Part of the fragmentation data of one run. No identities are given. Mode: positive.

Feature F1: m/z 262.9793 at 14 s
strong (>30%): 124.023 142.938 164.921
medium (5-30%): 96.058 99.956 99.977 101.006 102.964 104.994 119.018 121.009 130.045 146.926 152.073 161.026 165.913 166.926 176.956 192.988 221.015 227.012 242.946

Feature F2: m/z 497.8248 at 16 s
strong (>30%): 164.920 284.870
medium (5-30%): 142.939 166.919 262.885 264.880 286.869 306.852
weak (<5%): 49.949 96.095 123.958 135.010 163.812 165.922 182.934 285.872 287.834 302.868 306.897 307.869 308.843 318.853

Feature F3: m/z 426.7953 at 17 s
strong (>30%): 164.920 306.853
medium (5-30%): 47.948 49.014 101.890 109.026 119.107 142.938 165.925 166.919 267.076 282.117 284.863 300.835 308.853 324.867 382.834
weak (<5%): 169.936 187.848 199.933 309.173 311.843

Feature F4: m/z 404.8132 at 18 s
strong (>30%): 164.921
medium (5-30%): 166.916 284.869 306.856 308.844
weak (<5%): 48.920 53.956 85.102 87.916 104.990 148.003 151.992 165.920 167.194 172.985 186.999 204.998 208.920 279.292 285.861 304.877 308.869

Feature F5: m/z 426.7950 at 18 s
strong (>30%): 164.921 306.850
medium (5-30%): 135.112 166.922 182.929 190.817 307.860 308.845 324.878 426.792
weak (<5%): 279.269 305.745 306.953 309.264 309.729 312.704 390.864

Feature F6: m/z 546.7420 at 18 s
strong (>30%): 164.921 306.851 426.801
medium (5-30%): 158.957 164.847 166.916 232.911 246.935 248.880 281.116 284.866 306.936 307.849 308.852 318.838 328.930 382.835 448.805 450.795 490.880 494.005 497.870

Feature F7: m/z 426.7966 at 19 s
strong (>30%): 164.922 306.854
medium (5-30%): 142.935 164.890 166.932 224.881 308.830 308.858 314.916 322.884 375.848

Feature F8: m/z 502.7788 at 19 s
strong (>30%): 164.921 306.853
medium (5-30%): 142.938 164.888 165.212 166.918 172.979 214.871 232.914 265.036 271.940 284.864 300.897 306.908 308.872 335.770 366.869 404.818 404.833 414.792 448.800 458.806

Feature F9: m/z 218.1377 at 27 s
strong (>30%): 159.091
medium (5-30%): 98.968 131.063 135.982 145.073 147.029 157.071 158.087 160.104 161.098 170.080 173.110 184.087 201.119 218.136

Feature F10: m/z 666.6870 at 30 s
strong (>30%): 622.029
medium (5-30%): 164.926 290.922 294.805 306.855 353.944 386.860 406.819 415.979 417.034 426.426 436.770 448.777 450.786 455.994 474.029 478.006 517.991 540.007 542.009 623.029 624.079

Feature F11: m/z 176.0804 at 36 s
strong (>30%): 131.060 132.065
medium (5-30%): 104.051 119.064 130.976 132.970 133.078 145.078 159.059 160.054
weak (<5%): 146.088

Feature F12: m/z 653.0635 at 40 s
strong (>30%): 622.027
medium (5-30%): 540.003 623.030
weak (<5%): 262.884 290.020 291.941 309.961 373.952 391.976 393.970 404.825 415.970 455.979 475.994 477.990 478.992 558.011 558.105 602.008 622.142 623.243 624.031

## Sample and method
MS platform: impact
Preparation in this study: Sea surface water extracted on C18 or carbon solid phase; aerosol collected as sea spray; injections of 5-20 uL; reversed-phase LC on Bruker maXis Impact QTOF.
Extract: C18 solid-phase filter
Method: injection 20 uL
Material: sea surface water
Dataset: CAICE CARB C18 Aerosol Headspace Samples Maxis Impact LCMS Runs
